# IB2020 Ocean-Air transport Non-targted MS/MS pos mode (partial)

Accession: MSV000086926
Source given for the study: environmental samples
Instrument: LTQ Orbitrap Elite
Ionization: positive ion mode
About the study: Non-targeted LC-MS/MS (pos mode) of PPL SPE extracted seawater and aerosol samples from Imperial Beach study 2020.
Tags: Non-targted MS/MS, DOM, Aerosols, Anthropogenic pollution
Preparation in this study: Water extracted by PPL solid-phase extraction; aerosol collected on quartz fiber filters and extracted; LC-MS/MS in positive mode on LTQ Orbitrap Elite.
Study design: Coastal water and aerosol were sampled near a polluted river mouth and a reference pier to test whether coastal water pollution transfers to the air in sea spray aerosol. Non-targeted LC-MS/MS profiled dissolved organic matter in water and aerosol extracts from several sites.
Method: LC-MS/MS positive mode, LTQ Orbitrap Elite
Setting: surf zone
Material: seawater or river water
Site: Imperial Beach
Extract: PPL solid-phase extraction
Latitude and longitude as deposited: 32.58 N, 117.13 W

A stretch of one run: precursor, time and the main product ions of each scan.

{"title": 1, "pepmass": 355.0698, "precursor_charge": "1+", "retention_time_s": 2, "peak_list": [[73.046, 53], [91.057, 1000], [93.036, 31], [109.067, 39], [114.073, 73], [268.977, 339], [285.009, 731], [286.988, 284], [303.019, 497], [304.998, 57], [339.036, 27], [355.069, 784]]}

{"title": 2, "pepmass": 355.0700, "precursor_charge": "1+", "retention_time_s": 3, "peak_list": [[73.046, 91], [91.057, 1000], [109.067, 51], [114.073, 68], [268.978, 331], [285.009, 683], [286.988, 276], [303.019, 423], [304.998, 48], [339.039, 32], [355.069, 753]]}

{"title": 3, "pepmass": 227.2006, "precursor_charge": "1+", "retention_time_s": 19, "peak_list": [[100.111, 47], [135.054, 8], [136.985, 8], [149.031, 10], [152.972, 8], [181.086, 22], [183.935, 9], [185.098, 9], [199.111, 15], [209.164, 46], [227.200, 1000]]}

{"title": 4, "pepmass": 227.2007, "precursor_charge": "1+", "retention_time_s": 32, "peak_list": [[58.090, 9], [100.111, 55], [160.190, 9], [178.121, 8], [190.979, 9], [199.074, 15], [202.978, 9], [209.164, 53], [227.199, 1000]]}

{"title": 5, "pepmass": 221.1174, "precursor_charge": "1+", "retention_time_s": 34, "peak_list": [[119.085, 46], [121.064, 50], [133.064, 43], [133.101, 49], [147.079, 65], [147.116, 42], [151.075, 41], [157.101, 42], [161.059, 65], [161.095, 100], [165.054, 132], [165.089, 47], [175.075, 86], [175.112, 107], [179.070, 64], [179.106, 180], [193.085, 102], [193.121, 81], [197.887, 52], [203.070, 85], [203.106, 152], [221.114, 1000]]}

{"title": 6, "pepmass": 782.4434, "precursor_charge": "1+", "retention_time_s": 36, "peak_list": [[80.947, 261], [82.944, 94], [165.056, 66], [196.865, 280], [198.862, 263], [200.858, 105], [224.874, 56], [254.823, 588], [256.820, 1000], [258.816, 383], [282.834, 130], [312.780, 152], [314.780, 284], [316.775, 241], [340.791, 68], [370.737, 125], [372.736, 322], [374.735, 234], [376.729, 55], [430.693, 132], [432.688, 166], [437.307, 51]]}

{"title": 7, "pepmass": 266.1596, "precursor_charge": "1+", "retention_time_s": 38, "peak_list": [[73.028, 13], [101.059, 6], [103.039, 22], [147.065, 8], [175.060, 12], [248.091, 16], [249.122, 11], [266.157, 1000]]}

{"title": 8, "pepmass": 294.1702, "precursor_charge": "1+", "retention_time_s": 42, "peak_list": [[177.068, 5], [187.087, 6], [199.061, 6], [206.079, 5], [234.076, 7], [234.113, 11], [248.093, 8], [262.107, 10], [276.083, 26], [276.125, 14], [276.162, 10], [277.118, 7], [294.171, 1000]]}

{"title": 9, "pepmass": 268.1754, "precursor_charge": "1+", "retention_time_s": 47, "peak_list": [[57.903, 578], [60.942, 589], [66.089, 578], [84.045, 639], [125.866, 664], [134.169, 720], [145.114, 699], [190.895, 648], [200.084, 728], [250.106, 1000]]}

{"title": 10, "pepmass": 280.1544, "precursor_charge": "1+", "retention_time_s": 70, "peak_list": [[190.087, 6], [220.098, 6], [234.077, 11], [234.113, 11], [235.109, 7], [236.092, 6], [244.098, 8], [248.092, 5], [262.069, 19], [262.104, 35], [262.146, 11], [263.102, 7], [280.155, 1000]]}

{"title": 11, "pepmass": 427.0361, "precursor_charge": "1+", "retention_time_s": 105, "peak_list": [[203.079, 24], [212.054, 30], [213.085, 28], [237.086, 19], [239.101, 20], [241.117, 28], [243.097, 17], [244.080, 34], [253.118, 17], [257.076, 16], [269.112, 725], [271.128, 283], [283.127, 32], [285.107, 51], [299.123, 131], [300.130, 61], [332.119, 17], [363.120, 24], [381.131, 26], [391.111, 21], [409.122, 39], [427.035, 1000]]}

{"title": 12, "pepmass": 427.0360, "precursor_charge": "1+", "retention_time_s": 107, "peak_list": [[199.071, 18], [212.055, 26], [213.086, 35], [237.087, 19], [239.102, 17], [241.118, 34], [243.097, 18], [244.080, 36], [251.103, 22], [253.117, 25], [257.076, 30], [269.112, 792], [271.128, 302], [283.127, 33], [285.107, 50], [299.123, 124], [300.131, 57], [332.119, 21], [363.116, 21], [391.113, 25], [409.118, 28], [427.035, 1000]]}

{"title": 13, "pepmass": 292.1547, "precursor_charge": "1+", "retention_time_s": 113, "peak_list": [[96.081, 7], [221.094, 5], [246.078, 8], [246.110, 10], [264.088, 7], [264.124, 8], [274.073, 10], [274.103, 32], [274.139, 37], [274.168, 29], [275.104, 8], [275.140, 10], [292.155, 1000]]}

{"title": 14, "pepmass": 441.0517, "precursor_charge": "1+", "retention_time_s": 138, "peak_list": [[213.086, 23], [217.095, 20], [223.107, 29], [226.070, 27], [227.103, 27], [240.085, 21], [241.118, 36], [253.118, 32], [258.096, 53], [259.092, 25], [265.117, 23], [267.133, 30], [271.092, 49], [283.128, 829], [285.144, 376], [297.143, 43], [299.122, 81], [313.139, 141], [314.146, 44], [423.134, 38], [426.027, 24], [441.050, 1000]]}

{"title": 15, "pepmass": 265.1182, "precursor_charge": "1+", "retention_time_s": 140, "peak_list": [[219.115, 14], [229.096, 69], [247.075, 18], [247.107, 554], [247.140, 36], [248.090, 13], [265.119, 1000]]}

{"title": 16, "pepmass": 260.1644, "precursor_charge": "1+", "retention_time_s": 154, "peak_list": [[214.086, 7], [216.102, 5], [218.082, 5], [218.120, 16], [224.128, 7], [228.065, 13], [232.095, 13], [242.078, 9], [242.117, 6], [242.135, 8], [242.175, 6], [260.164, 1000]]}

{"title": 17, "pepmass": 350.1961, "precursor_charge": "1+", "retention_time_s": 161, "peak_list": [[286.103, 9], [288.194, 7], [290.098, 8], [304.118, 21], [304.157, 6], [305.113, 9], [305.148, 8], [306.173, 5], [306.207, 5], [314.104, 8], [314.139, 6], [318.101, 5], [322.126, 7], [332.076, 7], [332.114, 39], [332.155, 27], [332.186, 20], [333.107, 7], [333.143, 14], [350.195, 1000]]}

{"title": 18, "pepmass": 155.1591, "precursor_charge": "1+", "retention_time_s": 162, "peak_list": [[91.054, 167], [92.060, 263], [121.098, 719], [155.159, 1000]]}

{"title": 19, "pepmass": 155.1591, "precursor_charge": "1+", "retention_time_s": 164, "peak_list": [[91.054, 156], [92.060, 282], [121.098, 733], [155.159, 1000]]}

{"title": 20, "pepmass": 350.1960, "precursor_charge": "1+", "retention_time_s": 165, "peak_list": [[258.113, 9], [260.128, 7], [276.125, 8], [286.108, 15], [288.124, 8], [290.099, 10], [304.084, 8], [304.118, 32], [304.156, 9], [305.150, 11], [306.137, 7], [306.171, 8], [314.104, 11], [314.140, 8], [318.098, 9], [318.139, 11], [322.127, 13], [332.114, 71], [332.152, 43], [332.187, 17], [333.143, 19], [350.195, 1000]]}

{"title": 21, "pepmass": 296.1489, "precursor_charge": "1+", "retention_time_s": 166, "peak_list": [[74.023, 13], [149.095, 58], [160.075, 14], [165.090, 100], [178.085, 14], [191.106, 73], [192.101, 33], [208.132, 41], [222.113, 18], [223.132, 47], [232.096, 15], [232.132, 27], [236.090, 13], [238.106, 91], [250.108, 45], [250.143, 248], [254.137, 29], [264.120, 13], [278.061, 13], [278.099, 46], [278.137, 35], [296.150, 1000]]}

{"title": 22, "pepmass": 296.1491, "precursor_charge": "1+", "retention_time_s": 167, "peak_list": [[74.023, 11], [149.096, 51], [160.075, 14], [165.090, 93], [190.122, 11], [191.106, 70], [192.101, 41], [208.133, 43], [222.112, 20], [223.132, 43], [232.133, 24], [238.107, 96], [250.108, 49], [250.143, 244], [251.147, 17], [254.138, 31], [264.122, 14], [278.100, 45], [278.137, 28], [278.178, 17], [278.883, 13], [296.150, 1000]]}

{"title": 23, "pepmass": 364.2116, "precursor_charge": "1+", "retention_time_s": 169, "peak_list": [[300.124, 8], [305.114, 8], [318.099, 7], [318.136, 12], [319.128, 6], [328.121, 5], [332.185, 17], [336.109, 7], [346.092, 8], [346.133, 24], [346.167, 9], [346.203, 7], [347.162, 8], [364.212, 1000]]}

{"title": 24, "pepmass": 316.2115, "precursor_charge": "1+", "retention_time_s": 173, "peak_list": [[102.091, 920], [115.038, 30], [123.116, 277], [128.106, 46], [133.049, 25], [184.169, 31], [298.126, 21], [316.215, 1000]]}

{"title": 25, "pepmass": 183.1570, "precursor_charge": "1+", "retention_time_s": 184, "peak_list": [[165.146, 1000], [183.157, 80]]}

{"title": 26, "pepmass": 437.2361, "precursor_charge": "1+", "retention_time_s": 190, "peak_list": [[120.080, 21], [180.103, 18], [285.113, 14], [327.124, 17], [345.142, 21], [347.158, 14], [349.132, 13], [355.119, 15], [359.118, 23], [373.133, 45], [375.143, 25], [377.132, 34], [387.117, 14], [391.145, 44], [393.156, 16], [401.126, 32], [401.168, 15], [405.123, 28], [405.168, 19], [419.136, 84], [419.189, 52], [437.234, 1000]]}

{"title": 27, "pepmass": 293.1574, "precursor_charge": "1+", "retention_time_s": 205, "peak_list": [[105.033, 35], [153.110, 20], [171.120, 891], [172.124, 65], [275.147, 52], [293.157, 1000]]}

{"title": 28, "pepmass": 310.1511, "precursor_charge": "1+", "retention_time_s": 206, "peak_list": [[218.116, 38], [222.113, 30], [232.096, 55], [236.128, 31], [246.112, 94], [248.129, 42], [250.071, 30], [250.106, 89], [260.091, 41], [264.088, 30], [264.121, 147], [274.108, 66], [274.144, 28], [278.068, 28], [278.102, 126], [278.136, 54], [282.134, 46], [292.082, 45], [292.119, 303], [292.155, 108], [292.195, 54], [310.152, 1000]]}

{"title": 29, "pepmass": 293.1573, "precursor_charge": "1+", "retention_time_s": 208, "peak_list": [[105.033, 22], [163.086, 41], [171.120, 591], [206.117, 15], [247.141, 16], [248.127, 22], [261.124, 16], [265.123, 13], [275.103, 24], [275.143, 68], [276.122, 25], [293.156, 1000]]}

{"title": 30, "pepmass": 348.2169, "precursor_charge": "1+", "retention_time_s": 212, "peak_list": [[149.059, 7], [167.070, 9], [201.123, 9], [250.180, 10], [302.141, 11], [316.119, 6], [330.099, 8], [330.136, 26], [330.172, 9], [331.129, 5], [348.216, 1000]]}

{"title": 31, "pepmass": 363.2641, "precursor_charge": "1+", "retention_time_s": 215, "peak_list": [[304.117, 6], [318.134, 8], [331.131, 5], [332.113, 12], [346.129, 15], [346.165, 11], [363.264, 1000]]}

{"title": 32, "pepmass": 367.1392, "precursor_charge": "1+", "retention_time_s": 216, "peak_list": [[187.108, 180], [243.101, 168], [261.108, 163], [285.112, 134], [289.117, 163], [291.134, 111], [293.115, 150], [293.151, 112], [303.129, 335], [306.132, 131], [307.129, 348], [307.165, 125], [317.113, 375], [321.142, 491], [322.129, 165], [331.118, 282], [334.128, 145], [335.125, 866], [335.162, 338], [349.139, 1000], [349.177, 535], [350.124, 116]]}

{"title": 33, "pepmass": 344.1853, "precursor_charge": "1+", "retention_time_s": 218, "peak_list": [[58.065, 5], [60.080, 7], [87.044, 10], [148.112, 219], [149.115, 15], [158.072, 96], [159.080, 43], [160.088, 19], [200.973, 24], [204.078, 62], [205.081, 6], [216.967, 13], [238.988, 22], [266.983, 8], [284.994, 127], [285.997, 13], [344.185, 1000]]}

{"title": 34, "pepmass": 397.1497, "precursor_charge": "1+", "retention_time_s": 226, "peak_list": [[215.105, 224], [217.085, 259], [231.100, 267], [241.121, 224], [271.132, 220], [273.111, 259], [283.095, 207], [287.127, 260], [301.107, 241], [305.109, 244], [315.122, 463], [319.131, 499], [320.113, 209], [333.139, 485], [337.135, 494], [347.124, 533], [351.155, 516], [353.118, 283], [361.132, 446], [365.131, 840], [379.149, 1000], [379.186, 364]]}

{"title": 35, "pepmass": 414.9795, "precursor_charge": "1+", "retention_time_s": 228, "peak_list": [[102.907, 118], [104.106, 110], [137.824, 115], [160.173, 120], [185.025, 128], [195.026, 130], [203.037, 195], [244.868, 144], [244.955, 117], [285.115, 119], [301.275, 116], [337.114, 142], [341.142, 192], [355.159, 129], [369.175, 256], [371.156, 139], [377.837, 119], [383.129, 146], [383.180, 1000], [387.152, 200], [397.133, 271], [397.174, 264]]}

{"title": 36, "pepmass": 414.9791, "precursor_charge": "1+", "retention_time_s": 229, "peak_list": [[159.081, 423], [185.026, 452], [203.038, 625], [279.141, 408], [333.148, 470], [351.159, 471], [355.156, 519], [365.112, 419], [369.135, 524], [369.173, 712], [383.175, 906], [397.135, 848], [397.171, 1000]]}

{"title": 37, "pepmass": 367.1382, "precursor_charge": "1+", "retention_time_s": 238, "peak_list": [[201.091, 93], [203.107, 89], [215.105, 126], [243.100, 123], [257.115, 139], [261.108, 139], [271.096, 94], [275.129, 125], [285.112, 107], [285.148, 94], [289.114, 194], [293.150, 125], [303.123, 237], [307.126, 192], [317.113, 131], [321.137, 308], [331.119, 163], [335.123, 1000], [335.159, 255], [339.159, 96], [349.139, 539], [349.177, 317]]}

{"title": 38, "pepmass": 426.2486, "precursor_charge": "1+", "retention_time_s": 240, "peak_list": [[330.134, 36], [334.127, 38], [344.151, 32], [345.130, 35], [348.108, 35], [348.144, 60], [352.175, 75], [362.129, 40], [362.158, 47], [363.143, 59], [366.116, 35], [366.156, 39], [376.139, 51], [380.135, 34], [390.155, 52], [391.137, 37], [394.111, 35], [394.146, 73], [394.185, 35], [408.126, 35], [408.163, 113], [426.252, 1000]]}

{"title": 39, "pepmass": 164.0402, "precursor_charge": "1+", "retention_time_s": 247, "peak_list": [[136.076, 8], [140.062, 24], [164.040, 1000]]}

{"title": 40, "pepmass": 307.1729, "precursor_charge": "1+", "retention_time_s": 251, "peak_list": [[185.136, 1000], [186.139, 80], [307.173, 703]]}

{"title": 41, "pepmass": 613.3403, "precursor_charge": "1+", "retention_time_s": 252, "peak_list": [[69.939, 62], [74.006, 60], [83.031, 69], [83.112, 80], [89.946, 75], [102.061, 70], [117.082, 67], [128.857, 67], [152.949, 70], [163.075, 72], [202.179, 61], [254.750, 70], [303.723, 66], [350.694, 68], [417.738, 71], [459.131, 65], [536.640, 65], [540.252, 76], [580.649, 70], [589.541, 64], [595.200, 135], [613.346, 1000]]}

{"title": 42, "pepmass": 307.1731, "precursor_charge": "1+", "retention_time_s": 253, "peak_list": [[185.136, 1000], [186.139, 77], [307.172, 799]]}

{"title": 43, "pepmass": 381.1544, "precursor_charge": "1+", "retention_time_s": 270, "peak_list": [[215.105, 57], [229.122, 64], [243.101, 65], [257.116, 85], [261.110, 68], [271.131, 73], [275.123, 63], [285.113, 87], [289.142, 65], [291.135, 53], [299.127, 96], [303.124, 95], [307.132, 53], [317.140, 136], [321.141, 99], [331.121, 76], [335.154, 121], [339.117, 59], [345.134, 96], [349.139, 274], [363.146, 226], [381.149, 1000]]}

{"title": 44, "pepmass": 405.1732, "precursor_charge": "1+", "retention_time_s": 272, "peak_list": [[405.172, 1000], [405.236, 34]]}

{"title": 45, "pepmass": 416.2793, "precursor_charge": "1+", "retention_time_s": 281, "peak_list": [[117.054, 20], [133.085, 12], [137.119, 12], [138.128, 24], [164.143, 23], [177.151, 16], [178.158, 19], [188.143, 13], [190.159, 97], [218.190, 15], [259.133, 14], [274.215, 234], [353.159, 14], [354.279, 13], [356.152, 12], [370.164, 16], [380.257, 52], [384.151, 25], [384.212, 18], [398.166, 36], [398.268, 542], [416.282, 1000]]}

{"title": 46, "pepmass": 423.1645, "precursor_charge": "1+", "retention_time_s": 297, "peak_list": [[189.089, 41], [243.136, 38], [271.130, 49], [299.127, 70], [313.105, 38], [317.136, 63], [327.120, 63], [327.157, 39], [331.153, 50], [341.136, 40], [345.134, 57], [359.147, 84], [361.162, 63], [363.147, 86], [373.128, 42], [377.158, 82], [379.169, 43], [387.140, 48], [387.179, 40], [391.145, 93], [405.150, 111], [423.161, 1000]]}

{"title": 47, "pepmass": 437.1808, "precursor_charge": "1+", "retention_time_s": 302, "peak_list": [[269.117, 51], [313.144, 63], [317.140, 57], [327.161, 55], [341.139, 80], [345.136, 53], [355.154, 51], [359.114, 49], [359.148, 91], [373.126, 63], [373.172, 75], [375.140, 76], [375.179, 49], [387.150, 65], [391.184, 64], [393.151, 112], [401.158, 59], [405.109, 88], [405.164, 86], [419.130, 52], [419.174, 146], [437.187, 1000]]}

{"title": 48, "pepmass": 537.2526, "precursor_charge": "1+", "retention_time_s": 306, "peak_list": [[83.048, 41], [107.084, 29], [133.101, 39], [135.079, 38], [156.102, 50], [163.074, 40], [163.110, 41], [165.090, 42], [173.094, 38], [177.090, 40], [189.089, 43], [191.069, 36], [191.106, 29], [213.127, 33], [261.072, 36], [299.124, 34], [409.163, 36], [431.164, 53], [475.149, 42], [505.170, 81], [519.202, 72], [537.258, 1000]]}

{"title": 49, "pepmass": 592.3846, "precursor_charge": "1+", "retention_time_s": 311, "peak_list": [[86.096, 19], [104.107, 28], [140.106, 682], [167.069, 14], [184.073, 288], [360.730, 19], [365.170, 15], [383.181, 17], [390.816, 21], [556.951, 14], [574.369, 82], [592.384, 1000]]}

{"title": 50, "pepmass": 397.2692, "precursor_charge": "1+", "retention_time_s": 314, "peak_list": [[153.055, 24], [161.096, 28], [215.106, 34], [217.085, 36], [255.138, 30], [259.096, 31], [279.242, 236], [287.127, 29], [297.253, 343], [301.108, 27], [309.147, 24], [317.064, 106], [319.115, 36], [337.138, 34], [337.181, 26], [347.112, 26], [351.163, 46], [351.196, 39], [365.123, 29], [379.185, 42], [379.260, 92], [397.269, 1000]]}

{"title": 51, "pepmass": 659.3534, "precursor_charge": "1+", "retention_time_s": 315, "peak_list": [[176.106, 188], [177.113, 16], [184.073, 15], [206.116, 18], [234.112, 35], [585.352, 237], [586.354, 28], [659.352, 1000]]}

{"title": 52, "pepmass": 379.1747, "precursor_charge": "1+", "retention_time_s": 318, "peak_list": [[156.945, 344], [231.100, 76], [241.122, 85], [255.138, 74], [259.131, 69], [269.154, 67], [273.110, 80], [273.147, 87], [287.125, 70], [297.148, 75], [301.107, 87], [301.144, 126], [315.159, 173], [319.119, 86], [319.156, 107], [333.134, 71], [333.171, 122], [343.153, 119], [347.115, 109], [361.125, 108], [361.165, 260], [379.171, 1000]]}

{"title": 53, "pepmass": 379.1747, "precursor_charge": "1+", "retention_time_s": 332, "peak_list": [[259.095, 67], [259.132, 63], [269.153, 62], [273.109, 67], [273.147, 79], [283.132, 64], [287.126, 63], [287.160, 55], [297.147, 62], [301.142, 118], [315.158, 131], [319.118, 79], [319.154, 96], [329.138, 59], [333.169, 99], [335.144, 71], [343.153, 103], [347.113, 80], [347.145, 95], [361.125, 64], [361.163, 220], [379.170, 1000]]}

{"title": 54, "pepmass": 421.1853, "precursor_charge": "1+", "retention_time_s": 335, "peak_list": [[259.132, 54], [283.131, 62], [297.147, 75], [301.142, 63], [315.121, 60], [315.158, 78], [325.140, 58], [329.137, 63], [343.117, 68], [343.153, 81], [357.167, 102], [361.128, 77], [361.163, 60], [375.141, 71], [377.157, 77], [377.191, 75], [385.162, 64], [389.115, 74], [389.165, 71], [403.130, 65], [403.172, 166], [421.189, 1000]]}

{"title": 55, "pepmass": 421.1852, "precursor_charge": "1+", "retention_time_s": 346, "peak_list": [[255.101, 56], [255.137, 53], [283.133, 52], [297.149, 68], [311.127, 59], [315.159, 75], [325.143, 65], [329.139, 54], [343.154, 87], [347.151, 52], [357.169, 76], [359.184, 71], [361.165, 92], [371.148, 53], [375.180, 88], [377.153, 85], [385.160, 71], [389.117, 77], [389.163, 74], [403.171, 126], [403.211, 49], [421.187, 1000]]}

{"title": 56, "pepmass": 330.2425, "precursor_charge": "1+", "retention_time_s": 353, "peak_list": [[229.182, 5], [330.242, 1000]]}

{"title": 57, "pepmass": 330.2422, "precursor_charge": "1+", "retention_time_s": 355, "peak_list": [[330.242, 1000], [330.336, 822]]}

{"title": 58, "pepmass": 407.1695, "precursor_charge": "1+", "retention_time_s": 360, "peak_list": [[245.117, 34], [255.101, 33], [255.137, 34], [283.132, 54], [287.127, 56], [301.142, 60], [311.127, 36], [315.122, 34], [315.157, 33], [329.137, 71], [329.173, 37], [343.153, 53], [343.188, 33], [345.167, 44], [347.148, 72], [361.164, 49], [363.176, 47], [371.146, 34], [375.141, 71], [389.156, 86], [389.196, 62], [407.166, 1000]]}

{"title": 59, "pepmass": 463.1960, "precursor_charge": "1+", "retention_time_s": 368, "peak_list": [[123.080, 33], [135.079, 37], [163.074, 46], [185.131, 35], [203.105, 34], [255.137, 40], [325.141, 62], [339.156, 44], [343.151, 47], [353.136, 37], [357.167, 49], [367.150, 45], [385.162, 61], [401.190, 40], [403.174, 44], [417.189, 45], [419.163, 49], [419.209, 55], [431.120, 63], [431.171, 60], [445.183, 107], [463.199, 1000]]}

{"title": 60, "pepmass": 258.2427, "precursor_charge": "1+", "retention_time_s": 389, "peak_list": [[186.221, 55], [258.243, 1000]]}
